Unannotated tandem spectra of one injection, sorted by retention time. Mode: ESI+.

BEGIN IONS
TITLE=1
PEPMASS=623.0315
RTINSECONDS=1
623.0311 100
540.0036 87
477.9856 30
558.0144 26
475.9895 16
393.9650 15
455.9836 13
413.9712 11
541.0078 9
331.9443 9
415.9663 9
351.9508 5
289.9288 5
457.9770 5
395.9584 4
478.9835 4
END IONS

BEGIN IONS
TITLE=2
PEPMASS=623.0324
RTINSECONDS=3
623.0320 100
540.0040 75
477.9860 25
558.0160 22
475.9883 17
455.9842 14
393.9647 14
415.9670 9
413.9716 9
541.0061 8
331.9443 7
289.9314 5
353.9478 5
373.9576 4
457.9801 4
351.9503 4
478.9794 4
END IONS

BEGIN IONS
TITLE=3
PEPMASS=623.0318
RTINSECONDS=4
623.0325 100
540.0034 77
477.9861 30
558.0145 23
475.9890 18
393.9631 15
455.9847 12
415.9672 11
413.9691 11
541.0074 10
331.9436 7
351.9500 6
457.9746 4
289.9301 4
END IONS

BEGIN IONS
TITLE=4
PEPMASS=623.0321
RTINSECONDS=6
623.0320 100
540.0037 81
477.9855 34
558.0145 26
393.9626 17
475.9907 15
455.9819 14
415.9651 11
413.9705 10
541.0083 8
331.9431 7
351.9500 5
289.9308 4
291.9262 4
478.9836 4
353.9459 4
457.9802 4
END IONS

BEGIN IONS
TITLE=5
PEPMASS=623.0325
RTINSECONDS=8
623.0320 100
540.0048 84
477.9857 29
558.0146 26
475.9902 16
393.9644 16
455.9835 12
413.9711 10
415.9652 10
331.9431 10
541.0075 8
351.9530 5
457.9806 5
289.9334 4
478.9848 4
290.9148 4
353.9475 4
559.0182 4
END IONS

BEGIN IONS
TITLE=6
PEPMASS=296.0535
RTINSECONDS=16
104.0792 100
86.0662 28
236.9766 27
296.0532 11
161.9726 5
105.0832 4
112.8681 2
212.8345 2
71.0413 2
END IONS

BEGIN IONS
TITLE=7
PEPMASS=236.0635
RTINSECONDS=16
162.0213 100
148.9880 50
177.0457 46
236.0624 21
118.0970 12
163.0277 10
164.0199 10
104.0798 9
117.0758 8
176.0376 4
150.9843 4
179.0432 3
END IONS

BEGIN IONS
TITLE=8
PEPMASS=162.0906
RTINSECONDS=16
162.0904 100
102.0633 76
103.0112 71
84.9983 49
103.0663 6
104.0149 5
84.0141 2
98.0323 2
60.0483 2
70.0309 2
END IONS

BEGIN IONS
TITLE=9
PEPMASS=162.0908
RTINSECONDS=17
162.0905 100
102.0636 81
103.0111 71
84.9984 57
103.0669 5
84.0147 3
98.0312 3
END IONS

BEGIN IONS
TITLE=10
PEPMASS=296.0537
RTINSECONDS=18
104.0795 100
86.0664 27
161.9734 21
236.9770 17
296.0537 10
116.0441 9
260.0967 6
117.9787 4
105.0821 4
118.0596 4
72.0493 4
136.0375 3
200.0754 3
158.0595 3
71.0412 3
128.0463 2
98.0315 2
210.0599 2
END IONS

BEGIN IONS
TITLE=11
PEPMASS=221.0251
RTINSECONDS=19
104.0794 100
84.0141 27
144.0436 17
138.0314 16
114.0293 13
98.0334 13
127.0369 10
112.0151 9
96.0150 9
156.0441 8
130.0238 8
140.0467 8
124.0165 8
86.0318 7
173.0801 7
128.0454 7
118.0627 6
140.0177 6
113.0517 6
105.0855 6
206.0873 5
142.0631 5
110.0332 5
110.0691 4
96.0520 4
186.0549 4
84.9953 4
88.0073 4
204.0715 4
166.0630 4
87.0037 4
100.0139 4
112.0490 4
END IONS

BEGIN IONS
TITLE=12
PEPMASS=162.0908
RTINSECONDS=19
162.0910 100
102.0630 88
103.0114 80
84.9985 63
98.0322 7
84.0137 6
103.0657 5
104.0128 4
70.0320 3
60.0468 3
160.1123 3
86.0017 2
101.0322 2
102.0245 2
END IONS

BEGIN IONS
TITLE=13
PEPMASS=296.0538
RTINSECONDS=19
104.0791 100
116.0441 75
118.0600 58
72.0494 54
260.0985 33
136.0370 28
236.9760 21
212.0728 21
84.0143 19
114.0282 18
86.0665 18
200.0737 17
278.1118 14
202.0418 13
140.0468 13
158.0579 13
148.0378 12
144.0415 12
296.0517 12
138.0323 11
98.0315 11
242.0903 11
130.0628 11
129.0289 9
156.0433 9
102.0288 9
111.0173 9
127.0145 9
161.9723 9
71.0405 8
98.9471 8
99.0152 8
126.0297 8
128.0476 8
70.0332 7
152.0433 7
END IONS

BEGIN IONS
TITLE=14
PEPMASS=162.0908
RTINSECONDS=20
162.0903 100
102.0631 89
103.0114 80
84.9983 64
84.0144 18
98.0306 13
95.0205 8
102.0264 6
100.0475 5
103.0655 5
160.0830 5
87.0120 5
123.0188 4
101.0291 4
80.0186 4
68.9998 3
77.0078 3
100.9967 3
160.1102 3
68.0173 3
70.0359 3
104.0168 3
96.0525 3
83.0188 3
128.0824 2
81.0398 2
82.9824 2
145.0257 2
END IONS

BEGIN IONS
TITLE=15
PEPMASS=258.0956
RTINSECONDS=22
124.0137 100
124.9743 46
104.0796 33
184.0537 27
86.0664 14
125.0171 7
166.0417 6
98.9560 6
130.0255 6
258.0956 3
112.0228 2
105.0834 2
84.0519 2
END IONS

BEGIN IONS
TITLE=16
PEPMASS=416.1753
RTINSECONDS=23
416.1751 100
345.0986 80
112.0852 60
129.1132 43
136.0374 40
327.0881 24
346.1029 18
268.0902 13
245.0285 10
132.0774 10
84.0498 9
152.0342 8
255.0145 8
328.0825 7
155.0950 7
165.0320 7
270.0266 6
399.1498 6
113.0895 6
86.0656 5
310.0611 5
72.0488 4
137.0401 4
137.0227 3
398.1613 3
347.1047 3
271.0110 3
172.1251 3
324.0776 3
182.0604 2
257.0322 2
231.0673 2
329.0848 2
202.0392 2
146.1422 2
END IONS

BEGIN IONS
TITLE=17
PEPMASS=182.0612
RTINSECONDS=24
91.0249 100
119.0232 57
136.0515 54
95.0204 53
123.0187 47
107.0215 19
77.0069 8
105.0164 7
118.0386 7
147.0206 5
96.0238 5
92.0287 5
109.0375 5
103.0265 4
137.0551 4
120.0275 4
124.0209 3
165.0328 3
94.0123 2
117.0301 2
END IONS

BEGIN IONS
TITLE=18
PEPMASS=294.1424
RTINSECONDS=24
230.1225 100
258.1190 47
212.1106 32
276.1301 28
161.0467 19
86.0665 19
132.0774 12
128.0821 11
231.1261 11
88.0098 9
143.0344 9
210.0944 8
127.0144 7
87.0013 7
112.0124 7
98.0679 6
144.0783 6
164.0849 6
248.1304 6
168.0810 5
96.9994 5
246.1077 5
170.0962 5
194.0990 5
259.1223 5
292.1161 4
156.0430 4
213.1150 4
84.9981 4
277.1354 3
99.0154 3
140.0832 3
126.0292 3
220.0643 3
138.0311 2
116.0807 2
END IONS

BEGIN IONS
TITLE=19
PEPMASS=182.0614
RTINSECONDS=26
91.0253 100
119.0234 71
136.0514 68
95.0200 51
123.0178 41
107.0213 23
77.0074 16
92.0281 12
105.0169 7
147.0219 7
120.0280 7
103.0264 6
118.0381 6
84.9973 6
124.0205 5
135.0431 4
134.0396 4
94.0353 4
108.0194 4
97.9391 4
122.0356 4
135.0802 3
180.0816 3
134.0734 3
124.0487 3
81.0386 3
87.0152 3
98.9924 3
148.0276 3
83.0174 2
137.0542 2
152.0468 2
65.0049 2
137.0356 2
69.0004 2
110.0324 2
END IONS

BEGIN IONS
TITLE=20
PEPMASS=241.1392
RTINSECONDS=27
241.1392 100
196.0786 11
84.0510 5
128.0817 3
168.0809 3
144.0783 2
213.1424 2
70.0335 1
98.0688 1
126.0286 1
114.0262 1
136.0499 1
158.0596 1
116.0448 1
152.0841 1
END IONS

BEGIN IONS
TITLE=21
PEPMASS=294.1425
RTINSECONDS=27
230.1227 100
258.1185 56
212.1107 35
161.0459 28
276.1309 26
86.0672 17
128.0819 14
210.0948 12
164.0851 11
112.0125 11
143.0346 10
96.9993 9
87.0026 9
231.1254 9
259.1219 9
98.0688 9
231.0959 8
127.0143 8
168.0819 7
292.1176 7
132.0761 7
156.0435 6
140.0830 6
213.1157 6
246.1078 6
88.0113 5
138.0302 5
144.0782 5
81.0031 4
126.0326 4
248.1285 4
202.0464 4
205.0739 4
182.0959 4
170.0979 4
277.1372 4
END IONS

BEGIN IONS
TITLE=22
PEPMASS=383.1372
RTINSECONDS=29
203.0634 100
175.0664 49
157.0548 36
205.0506 33
158.0379 29
130.0404 23
217.0779 17
183.0742 16
347.1168 14
144.0581 14
245.0773 14
200.0533 13
204.0649 13
203.0359 12
365.1243 12
174.0344 11
231.0589 11
221.0744 10
169.0564 10
172.0535 10
199.0663 9
185.0544 8
299.0885 8
184.0499 8
228.0495 7
383.1417 7
337.0889 7
227.0668 7
160.0520 6
213.0638 6
84.9992 6
145.0496 6
186.0346 6
132.0195 6
138.0299 6
146.0371 5
END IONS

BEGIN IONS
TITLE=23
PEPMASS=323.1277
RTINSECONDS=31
136.9994 100
261.0181 30
224.0212 16
194.0633 11
249.0180 11
138.0022 8
262.0221 6
320.0973 5
142.0260 4
295.0994 4
288.0744 4
185.0786 3
277.0145 3
238.0372 3
195.9871 3
214.0534 3
136.0524 2
233.1181 2
154.1111 2
195.0659 2
END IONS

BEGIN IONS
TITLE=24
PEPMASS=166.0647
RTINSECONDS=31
120.0547 100
103.0263 80
121.0579 10
93.0405 7
91.0247 7
104.0299 5
77.0073 5
105.0172 5
79.0232 4
95.0204 3
END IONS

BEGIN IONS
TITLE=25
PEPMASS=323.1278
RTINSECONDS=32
136.9994 100
261.0184 28
224.0203 18
249.0173 12
120.0551 11
194.0629 11
142.0267 10
128.0444 8
262.0230 7
138.0033 5
288.0752 5
154.1128 5
166.0621 5
84.0509 4
136.0517 3
186.0545 3
263.0205 3
149.0346 3
295.0986 3
140.0479 2
233.1180 2
278.0494 2
192.0687 2
320.0978 2
112.0847 2
185.0777 2
277.0107 2
129.1105 2
167.1084 2
END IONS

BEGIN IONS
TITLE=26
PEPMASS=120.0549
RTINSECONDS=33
103.0264 100
77.0072 50
91.0249 45
105.0166 39
95.0205 25
120.0548 18
104.0297 13
118.0390 10
102.0197 8
78.0122 5
92.0277 5
106.0201 3
96.0232 2
END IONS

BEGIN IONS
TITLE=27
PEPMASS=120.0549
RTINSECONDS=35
103.0264 100
77.0076 49
91.0247 48
105.0167 33
95.0196 16
118.0391 15
120.0561 12
102.0179 10
104.0283 9
92.0265 4
79.0250 3
106.0213 3
END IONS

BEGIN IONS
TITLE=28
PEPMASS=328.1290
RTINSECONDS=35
264.1086 100
132.0561 75
292.1048 72
120.0546 63
246.0978 36
310.1158 33
161.0461 27
166.0644 26
112.0122 17
293.1092 16
143.0342 16
162.0693 15
244.0803 14
265.1120 14
144.0576 12
127.0137 12
130.0403 12
91.0249 11
178.0658 11
247.1002 11
198.0722 10
103.0255 10
131.0246 10
202.0701 9
121.0578 9
134.0704 8
97.0006 8
87.0013 8
133.0608 7
156.0588 7
174.0717 7
149.0366 6
105.0425 6
194.0865 6
204.0846 5
228.0869 5
END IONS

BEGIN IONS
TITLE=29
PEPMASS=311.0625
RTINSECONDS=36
311.0623 100
148.9972 44
120.0536 35
132.0552 28
185.0222 18
264.1070 16
246.0970 14
239.0256 13
136.9982 13
130.0375 11
161.0458 11
136.0507 10
160.9914 10
244.0805 10
138.0301 9
160.0515 9
143.0345 9
136.0411 8
85.0004 7
144.0590 7
174.0306 7
200.0863 7
166.0648 6
118.0400 6
183.9869 6
181.0860 6
91.0247 6
208.0776 6
274.0899 6
176.9853 6
98.9468 6
107.0251 6
147.0019 5
128.9590 5
84.0136 5
213.1010 5
END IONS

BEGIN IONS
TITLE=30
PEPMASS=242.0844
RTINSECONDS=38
242.0838 100
224.0714 21
127.9776 10
145.9887 9
153.0271 8
164.0009 7
153.9939 7
156.0779 7
220.0989 7
194.0556 6
114.0264 5
179.0966 5
84.0515 5
95.0215 5
174.0274 5
91.0247 4
135.0597 4
124.0125 4
128.9799 4
124.0513 4
112.0148 4
125.0526 4
182.0744 4
137.0231 4
END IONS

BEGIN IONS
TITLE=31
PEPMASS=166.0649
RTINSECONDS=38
120.0547 100
103.0267 80
91.0248 11
121.0579 9
84.9302 9
77.0067 9
105.0176 8
95.0204 8
93.0404 7
104.0300 7
79.0228 5
107.0241 4
118.0420 4
END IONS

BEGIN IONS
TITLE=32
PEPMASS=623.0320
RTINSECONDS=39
623.0320 100
540.0038 80
477.9857 28
558.0156 26
393.9621 17
475.9899 17
455.9815 14
415.9667 11
541.0070 10
413.9705 10
331.9426 7
351.9539 7
457.9811 5
289.9307 4
478.9856 4
395.9598 4
END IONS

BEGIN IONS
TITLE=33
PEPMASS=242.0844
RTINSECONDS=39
242.0842 100
127.9763 18
224.0718 18
145.9884 10
164.0047 9
93.0425 7
153.0303 6
96.0150 6
178.0368 5
165.0027 5
97.9398 5
202.0496 5
112.0101 5
156.9992 4
129.0456 4
140.0394 4
184.0747 4
105.0419 4
176.0490 4
84.0539 4
121.9977 4
136.9652 4
179.0584 4
228.0404 4
END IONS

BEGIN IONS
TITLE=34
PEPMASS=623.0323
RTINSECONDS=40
623.0317 100
540.0035 85
477.9856 30
558.0135 25
475.9890 15
393.9648 14
455.9827 11
541.0068 11
413.9692 11
331.9413 10
415.9662 9
289.9293 6
351.9495 5
457.9774 5
373.9521 4
478.9862 4
END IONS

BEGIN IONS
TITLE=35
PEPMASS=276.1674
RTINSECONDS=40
84.9981 100
276.1685 43
159.0438 25
144.0785 14
127.9770 11
155.9742 7
218.1230 6
85.9985 4
157.1097 4
162.0926 4
145.9893 4
164.0023 4
137.0362 4
215.1232 3
176.0744 3
182.0146 3
170.0653 3
160.0460 3
152.0875 3
199.0760 3
200.0396 3
228.0697 3
112.0496 3
130.0219 2
147.9838 2
205.0805 2
189.0455 2
END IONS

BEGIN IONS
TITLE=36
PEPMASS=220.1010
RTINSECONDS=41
124.0503 100
97.9952 46
90.0256 32
142.0626 31
202.0882 25
95.0197 20
69.9966 16
184.0772 16
85.0351 15
96.0520 13
72.0120 11
67.0224 9
113.0322 9
160.0757 6
72.9974 5
116.0091 5
98.9461 5
103.0477 4
125.0511 4
166.0642 4
143.0662 3
81.0406 3
96.0249 3
112.0502 3
114.0671 2
220.0993 2
120.0528 2
81.0279 2
END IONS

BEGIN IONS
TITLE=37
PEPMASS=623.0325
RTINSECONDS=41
623.0316 100
540.0030 77
477.9845 29
558.0154 27
393.9629 18
475.9909 17
455.9817 16
413.9709 10
415.9648 9
331.9442 9
541.0063 8
351.9504 7
457.9761 5
353.9470 4
END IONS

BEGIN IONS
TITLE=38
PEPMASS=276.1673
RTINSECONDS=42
84.9985 100
276.1666 30
159.0422 21
86.0655 15
144.0785 13
127.9804 10
105.0430 8
145.9868 7
87.0044 5
129.0510 5
156.9358 5
112.0108 5
188.9877 5
170.9735 5
160.0462 4
125.0357 4
200.0752 4
258.0524 4
155.0648 4
169.0372 4
198.0925 4
144.9931 4
206.9975 4
END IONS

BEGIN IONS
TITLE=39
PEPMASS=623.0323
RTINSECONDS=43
623.0313 100
540.0037 76
558.0156 26
477.9853 26
455.9821 15
475.9896 15
393.9626 14
415.9648 11
413.9702 10
331.9453 9
541.0084 9
351.9523 6
289.9321 5
269.9230 4
END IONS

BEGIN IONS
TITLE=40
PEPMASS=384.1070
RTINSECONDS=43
252.0576 100
162.0557 22
188.0367 15
234.0464 14
136.0375 13
192.0333 13
206.0501 12
253.0613 9
158.0593 4
136.9993 3
384.1089 3
193.0363 3
235.0485 2
194.0622 2
137.0383 2
END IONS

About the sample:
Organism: Ramaria cystidiophora var. citronella
MS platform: impact HD
Sample: extract: methanol; setting: wild collected, mushroom festival, rural; material: mushroom fruiting body tissue
Project: Mount Pisgah Mushrooms 2019 Samples
Accession: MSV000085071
